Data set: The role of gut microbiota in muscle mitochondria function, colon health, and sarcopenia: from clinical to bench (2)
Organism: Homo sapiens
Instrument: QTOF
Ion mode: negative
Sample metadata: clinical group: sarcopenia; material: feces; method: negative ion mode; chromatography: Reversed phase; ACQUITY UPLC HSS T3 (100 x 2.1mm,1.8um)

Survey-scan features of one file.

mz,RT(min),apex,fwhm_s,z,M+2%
192.958,2.90,5.9e2,36,-,-
223.844,2.90,5.5e2,17,-,-
295.081,2.90,8.2e2,4,-,-
245.895,2.90,3.0e2,3,-,-
481.098,2.92,4.3e2,10,-,-
232.119,2.93,7.5e2,2,-,-
146.083,2.93,5.9e2,2,-,-
215.083,2.94,9.3e2,3,-,-
181.015,2.95,7.3e2,9,-,-
366.888,2.95,8.2e2,2,-,-
368.884,2.95,8.0e2,3,-,-
251.030,2.95,6.5e2,3,-,-
170.082,2.95,6.0e2,3,-,-
955.970,2.95,3.1e2,2,-,-
431.098,2.96,5.4e2,5,-,-
455.096,2.96,2.8e2,6,-,-
281.856,2.97,5.2e2,3,-,-
241.107,2.97,3.5e2,3,-,-
279.858,2.98,6.4e2,4,-,-
220.846,2.98,4.3e2,34,-,-
119.947,2.98,2.6e2,3,-,-
231.078,2.99,1.4e3,5,-,-
201.077,2.99,1.2e3,3,-,-
251.097,2.99,7.3e2,2,-,-
246.044,2.99,4.7e2,3,-,-
201.023,2.99,4.4e2,2,-,-
575.069,2.99,4.0e2,6,-,-
185.083,2.99,3.5e2,3,-,-
359.070,3.00,4.8e2,5,-,-
333.118,3.00,4.0e2,3,-,-
349.138,3.00,3.6e2,2,-,-
97.961,3.00,3.5e2,6,-,-
335.078,3.00,3.0e2,8,-,-
522.087,3.01,4.8e2,8,-,-
213.076,3.01,3.9e2,2,-,-
402.119,3.02,1.2e3,3,-,-
169.087,3.02,2.9e2,2,-,-
395.134,3.03,3.7e2,5,-,-
349.978,3.03,3.7e2,2,-,-
285.134,3.04,1.2e3,3,-,-
261.089,3.04,1.0e3,3,-,-
268.059,3.04,9.0e2,4,-,-
385.954,3.04,7.2e2,2,-,-
303.031,3.04,7.0e2,3,-,-
387.951,3.04,6.7e2,2,-,-
265.085,3.04,6.5e2,2,-,-
241.041,3.04,6.2e2,3,-,-
409.202,3.04,6.2e2,2,-,-
389.152,3.04,4.5e2,2,-,-
403.934,3.04,3.9e2,2,-,-
341.071,3.04,3.4e2,2,-,-
182.076,3.05,1.5e3,4,-,-
230.103,3.05,1.1e3,3,-,-
347.918,3.05,9.5e2,3,-,-
82.071,3.05,5.0e2,3,-,-
153.067,3.05,4.5e2,2,-,-
365.127,3.05,1.3e3,4,-,-
251.105,3.06,4.9e2,3,-,-
387.202,3.06,3.5e2,2,-,-
115.077,3.07,1.3e3,3,-,-
599.236,3.07,1.1e3,3,-,-
369.191,3.07,9.5e2,3,-,-
319.907,3.07,7.8e2,3,-,-
537.245,3.07,6.8e2,2,-,-
166.866,3.07,2.8e2,3,-,-
571.183,3.08,8.2e2,4,-,-
283.931,3.08,8.1e2,3,-,-
321.904,3.08,7.6e2,3,-,-
285.928,3.08,6.6e2,3,-,-
181.049,3.08,6.4e2,4,-,-
259.118,3.08,5.4e2,12,-,-
363.119,3.08,5.1e2,2,-,-
229.098,3.08,4.8e2,3,-,-
285.170,3.08,4.4e2,2,-,-
190.014,3.08,4.2e2,4,-,-
303.088,3.08,4.0e2,2,-,-
245.036,3.09,5.2e2,3,-,-
146.025,3.09,3.6e2,4,-,-
160.811,3.09,3.9e2,4,-,-
151.040,3.12,9.4e2,4,-,-
397.186,3.12,7.0e2,2,-,-
311.881,3.12,5.0e2,2,-,-
109.030,3.12,4.6e2,3,-,-
107.051,3.12,4.3e2,3,-,-
313.878,3.12,3.5e2,2,-,-
955.968,3.12,3.0e2,3,-,-
185.083,3.13,3.1e2,3,-,-
87.008,3.13,3.0e2,4,-,-
186.114,3.14,4.8e2,2,-,-
457.077,3.14,2.9e2,5,-,-
473.071,3.14,4.5e2,24,-,-
515.247,3.14,3.7e2,2,-,-
429.082,3.15,8.1e2,7,-,-
573.054,3.15,4.1e2,6,-,-
349.058,3.15,3.7e2,2,-,-
184.884,3.15,3.5e2,4,-,-
564.264,3.16,1.3e3,3,1,-
599.237,3.16,6.8e2,2,-,-
537.244,3.16,5.9e2,2,-,-
413.104,3.16,5.4e2,2,-,-
333.061,3.16,5.1e2,8,-,-
257.139,3.16,2.9e2,2,-,-
411.107,3.17,1.5e3,3,-,-
375.130,3.17,1.4e3,3,-,-
255.088,3.17,1.1e3,3,-,-
438.125,3.17,9.1e2,3,-,-
473.096,3.17,4.8e2,2,-,-
514.892,3.17,2.8e2,3,-,-
229.098,3.18,1.5e3,3,-,-
167.035,3.18,6.0e2,6,-,-
379.106,3.18,4.4e2,2,-,-
493.097,3.18,3.3e2,9,-,-
305.106,3.19,1.2e3,3,-,-
261.134,3.19,1.0e3,3,-,-
307.128,3.19,5.8e2,3,-,-
223.843,3.19,5.1e2,17,-,-
318.102,3.19,3.7e2,3,-,-
445.089,3.19,4.2e2,11,-,-
220.061,3.20,8.5e2,7,-,-
353.050,3.20,4.2e2,13,-,-
315.050,3.21,3.7e2,5,-,-
198.907,3.22,3.5e2,16,-,-
287.102,3.22,3.1e2,3,-,-
499.253,3.23,1.5e3,3,1,-
379.150,3.23,4.0e2,2,-,-
562.250,3.23,3.0e2,2,-,-
361.092,3.24,8.1e2,3,-,-
281.106,3.24,6.4e2,2,-,-
281.042,3.24,4.3e2,3,-,-
213.011,3.24,3.9e2,3,-,-
97.961,3.24,2.8e2,4,-,-
321.147,3.24,6.4e2,2,-,-
231.070,3.25,1.1e3,3,-,-
179.035,3.25,6.1e2,4,-,-
181.839,3.25,3.1e2,8,-,-
217.851,3.25,2.9e2,13,-,-
983.990,3.25,2.7e2,10,-,-
451.123,3.26,7.0e2,11,-,-
187.098,3.26,2.9e2,3,-,-
507.078,3.26,2.7e2,3,-,-
143.071,3.27,1.2e3,48,-,-
189.858,3.28,3.7e2,35,-,-
203.092,3.28,3.2e2,4,-,-
166.866,3.28,2.6e2,8,-,-
129.056,3.28,2.4e2,4,-,-
137.061,3.29,9.6e2,3,-,-
209.949,3.29,6.2e2,47,-,-
135.046,3.29,5.7e2,6,-,-
215.092,3.29,4.7e2,9,-,-
243.896,3.29,4.4e2,20,-,-
197.903,3.29,3.6e2,30,-,-
1036.995,3.29,2.5e2,4,-,-
141.017,3.29,5.2e2,97,-,-
114.056,3.30,4.4e2,3,-,-
347.128,3.30,3.0e2,4,-,-
499.253,3.31,1.0e3,3,-,-
261.134,3.31,3.2e2,4,-,-
238.072,3.32,7.0e2,2,-,-
291.988,3.32,2.7e2,7,-,-
181.077,3.33,1.5e3,5,-,-
157.863,3.33,3.1e2,4,-,-
222.077,3.34,6.4e2,3,-,-
385.143,3.34,4.6e2,4,-,-
115.077,3.34,9.4e2,3,-,-
137.025,3.34,7.5e2,3,-,-
307.122,3.34,4.7e2,8,-,-
227.129,3.34,4.1e2,2,-,-
184.882,3.35,3.2e2,12,-,-
151.040,3.36,1.1e3,2,-,-
315.875,3.36,8.3e2,3,-,-
154.087,3.36,5.3e2,3,-,-
270.989,3.36,5.0e2,2,-,-
335.925,3.36,4.4e2,3,-,-
277.129,3.36,4.3e2,8,-,-
236.017,3.36,3.9e2,2,-,-
371.892,3.36,3.7e2,3,-,-
208.999,3.36,3.2e2,2,-,-
321.061,3.37,1.4e3,3,-,-
277.071,3.37,1.2e3,3,-,-
106.043,3.37,9.0e2,3,-,-
152.035,3.37,9.0e2,4,-,-
146.062,3.37,7.3e2,2,-,-
111.046,3.37,6.6e2,2,-,-
144.045,3.37,6.5e2,3,-,-
109.030,3.37,5.1e2,2,-,-
233.043,3.37,4.8e2,3,-,-
357.037,3.37,3.6e2,2,-,-
955.968,3.37,3.5e2,15,-,-
233.083,3.37,3.3e2,2,-,-
544.174,3.37,2.9e2,4,-,-
164.836,3.38,1.5e3,205,-,-
345.108,3.38,1.1e3,2,-,-
257.129,3.38,8.7e2,3,-,-
316.049,3.38,6.4e2,3,-,-
384.056,3.38,4.6e2,2,-,-
309.028,3.38,3.6e2,2,-,-
136.041,3.39,3.9e2,3,-,-
221.046,3.39,3.3e2,2,-,-
1036.990,3.39,3.3e2,5,-,-
983.990,3.39,2.9e2,5,-,-
299.149,3.40,7.2e2,3,-,-
126.057,3.40,6.7e2,3,-,-
459.997,3.40,6.6e2,2,-,-
333.061,3.40,6.5e2,7,-,-
239.094,3.40,6.2e2,3,-,-
362.145,3.40,4.7e2,2,-,-
115.040,3.40,3.6e2,3,-,-
239.059,3.41,1.1e3,3,-,-
546.254,3.41,8.1e2,3,-,-
458.002,3.41,6.4e2,3,-,-
519.236,3.41,5.5e2,3,-,-
543.279,3.41,3.9e2,2,-,-
195.933,3.42,4.8e2,95,-,-
259.118,3.42,3.8e2,4,-,-
571.181,3.42,3.4e2,2,-,-
131.071,3.43,1.1e3,4,-,-
229.108,3.43,3.8e2,5,-,-
353.169,3.43,2.8e2,3,-,-
217.850,3.44,3.4e2,7,-,-
331.118,3.44,8.3e2,3,-,-
85.066,3.45,3.9e2,3,-,-
173.081,3.45,3.5e2,10,-,-
209.085,3.46,3.9e2,3,-,-
257.139,3.46,2.9e2,10,-,-
146.966,3.47,1.1e3,120,-,-
229.144,3.48,1.5e3,3,-,-
245.139,3.48,4.3e2,4,-,-
157.863,3.48,2.5e2,2,-,-
203.886,3.49,3.3e2,7,-,-
315.108,3.49,1.1e3,5,-,-
171.066,3.49,8.3e2,6,-,-
198.907,3.49,4.1e2,9,-,-
214.107,3.49,4.0e2,2,-,-
127.077,3.50,1.2e3,9,-,-
192.958,3.50,6.7e2,30,-,-
235.101,3.50,2.9e2,5,-,-
232.975,3.50,2.8e2,4,-,-
126.056,3.51,9.2e2,3,-,-
368.929,3.51,4.0e2,2,-,-
369.985,3.52,6.7e2,2,-,-
367.988,3.53,1.4e3,3,-,-
190.051,3.53,8.2e2,2,-,-
265.105,3.53,8.1e2,2,-,-
405.962,3.53,7.2e2,2,-,-
403.965,3.53,6.5e2,2,-,-
225.113,3.53,6.5e2,3,-,-
223.841,3.53,5.9e2,44,-,-
393.893,3.53,3.7e2,72,-,-
281.247,3.53,2.6e2,9,-,-
201.113,3.54,1.3e3,3,-,-
201.835,3.54,6.7e2,83,-,-
429.157,3.54,5.5e2,2,-,-
146.062,3.54,5.0e2,2,-,-
355.186,3.54,4.7e2,4,-,-
193.816,3.54,3.7e2,43,-,-
203.128,3.54,3.3e2,3,-,-
369.166,3.54,9.0e2,11,-,-
89.007,3.54,3.7e2,10,-,-
544.174,3.55,6.8e2,2,-,-
229.107,3.55,4.5e2,9,-,-
119.037,3.55,4.2e2,20,-,-
215.092,3.56,1.0e3,4,-,-
206.082,3.56,6.1e2,2,-,-
229.145,3.56,5.5e2,3,-,-
417.118,3.56,3.7e2,5,-,-
323.901,3.57,7.3e2,4,-,-
208.061,3.57,7.1e2,3,-,-
280.118,3.57,4.9e2,2,-,-
141.056,3.58,1.5e3,2,-,-
247.155,3.58,9.8e2,6,-,-
244.043,3.58,6.9e2,3,-,-
287.925,3.58,5.9e2,20,-,-
185.083,3.58,4.0e2,4,-,-
217.025,3.58,3.6e2,2,-,-
260.009,3.58,3.6e2,2,-,-
279.015,3.59,6.0e2,3,-,-
449.117,3.59,2.8e2,4,-,-
514.892,3.59,3.5e2,6,-,-
347.133,3.60,6.0e2,4,-,-
287.185,3.60,5.8e2,3,-,-
285.043,3.61,1.0e3,4,-,-
224.092,3.61,4.8e2,2,-,-
305.106,3.61,4.4e2,4,-,-
203.832,3.61,4.2e2,92,-,-
463.113,3.61,3.4e2,3,-,-
285.170,3.62,7.8e2,5,-,-
333.145,3.63,7.5e2,2,-,-
389.124,3.63,6.5e2,3,-,-
197.903,3.63,3.3e2,23,-,-
217.108,3.64,8.2e2,4,-,-
269.952,3.64,7.0e2,12,-,-
217.851,3.64,3.0e2,10,-,-
329.102,3.64,2.9e2,3,-,-
475.087,3.64,3.4e2,9,-,-
59.015,3.65,5.1e2,134,-,-
136.077,3.66,1.4e3,6,-,-
415.102,3.66,7.0e2,11,-,-
421.128,3.66,6.3e2,5,-,-
279.171,3.66,6.1e2,6,-,-
305.151,3.66,5.3e2,6,-,-
335.159,3.66,4.4e2,4,-,-
277.155,3.66,4.1e2,2,-,-
271.948,3.67,4.5e2,23,-,-
483.093,3.67,3.8e2,3,-,-
400.041,3.67,3.5e2,2,-,-
357.121,3.68,8.9e2,3,-,-
259.145,3.68,7.2e2,3,-,-
384.140,3.68,7.0e2,3,-,-
544.174,3.68,5.9e2,3,-,-
379.179,3.68,5.5e2,3,-,-
499.254,3.68,5.5e2,2,-,-
154.087,3.68,4.9e2,5,-,-
146.091,3.68,3.3e2,4,-,-
506.092,3.68,3.1e2,5,-,-
1036.992,3.68,2.6e2,11,-,-
367.175,3.68,1.5e3,3,-,-
562.248,3.68,4.2e2,2,-,-
243.897,3.68,3.9e2,22,-,-
231.122,3.68,3.5e2,3,-,-
165.913,3.69,3.4e2,9,-,-
527.203,3.69,3.3e2,3,-,-
257.139,3.69,2.9e2,3,-,-
181.086,3.70,1.0e3,3,-,-
365.972,3.70,7.8e2,3,-,-
403.947,3.70,5.9e2,2,-,-
401.949,3.70,5.4e2,3,-,-
355.186,3.70,4.6e2,4,-,-
261.134,3.71,6.9e2,8,-,-
208.061,3.71,5.5e2,2,-,-
367.969,3.71,4.6e2,2,-,-
201.888,3.71,3.8e2,19,-,-
304.104,3.71,3.5e2,3,-,-
463.087,3.72,8.7e2,7,-,-
335.154,3.72,5.5e2,2,-,-
344.939,3.72,4.8e2,2,-,-
115.077,3.73,6.4e2,2,-,-
501.269,3.73,1.3e3,3,1,-
252.033,3.73,4.5e2,2,-,-
119.037,3.73,3.9e2,13,-,-
558.188,3.73,3.3e2,5,-,-
201.802,3.74,7.8e2,158,-,-
311.114,3.74,5.3e2,2,-,-
205.054,3.74,4.5e2,2,-,-
331.120,3.74,3.0e2,3,-,-
462.111,3.75,1.4e3,16,1,-
349.165,3.75,6.4e2,3,-,-
481.243,3.75,4.2e2,2,-,-
444.127,3.75,2.7e2,5,-,-
183.103,3.76,6.3e2,2,-,-
113.989,3.76,2.6e2,3,-,-
514.892,3.76,2.6e2,4,-,-
297.946,3.77,1.3e3,3,-,-
333.923,3.77,1.2e3,3,-,-
335.919,3.77,1.1e3,3,-,-
195.064,3.77,8.0e2,3,-,-
299.943,3.77,7.9e2,2,-,-
505.206,3.77,5.4e2,2,-,-
317.160,3.77,4.9e2,3,-,-
229.108,3.77,4.4e2,15,-,-
506.092,3.77,3.8e2,2,-,-
279.233,3.77,3.0e2,7,-,-
497.180,3.77,2.8e2,3,-,-
386.124,3.78,1.4e3,3,1,-
295.121,3.78,6.7e2,3,-,-
353.170,3.78,4.8e2,5,-,-
274.024,3.78,4.1e2,2,-,-
365.171,3.78,3.9e2,3,-,-
318.980,3.78,3.8e2,2,-,-
165.056,3.79,9.8e2,3,-,-
955.967,3.79,3.2e2,26,-,-
126.056,3.79,3.2e2,3,-,-
209.046,3.80,1.3e3,4,-,-
137.025,3.80,1.2e3,3,-,-
277.072,3.80,6.4e2,3,-,-
99.082,3.80,6.4e2,38,-,-
373.092,3.80,3.2e2,3,-,-
281.248,3.81,3.3e2,7,-,-
459.092,3.82,8.5e2,6,-,-
542.104,3.82,5.5e2,3,-,-
427.102,3.82,4.0e2,2,-,-
391.104,3.82,2.8e2,3,-,-
206.082,3.83,1.1e3,3,-,-
286.035,3.83,7.6e2,6,-,-
339.156,3.83,5.4e2,2,-,-
220.846,3.83,3.7e2,22,-,-
287.149,3.83,4.5e2,5,-,-
163.040,3.83,4.1e2,2,-,-
203.129,3.84,1.0e3,3,-,-
459.190,3.84,2.9e2,4,-,-
497.238,3.85,5.8e2,2,-,-
225.113,3.85,4.6e2,5,-,-
227.129,3.85,3.2e2,5,-,-
430.024,3.86,1.0e3,3,-,-
359.123,3.86,7.3e2,3,-,-
548.268,3.86,4.5e2,3,-,-
625.318,3.86,3.7e2,2,-,-
444.071,3.86,3.5e2,2,-,-
323.147,3.87,1.1e3,4,-,-
415.158,3.87,1.1e3,3,-,-
402.108,3.87,9.2e2,3,-,-
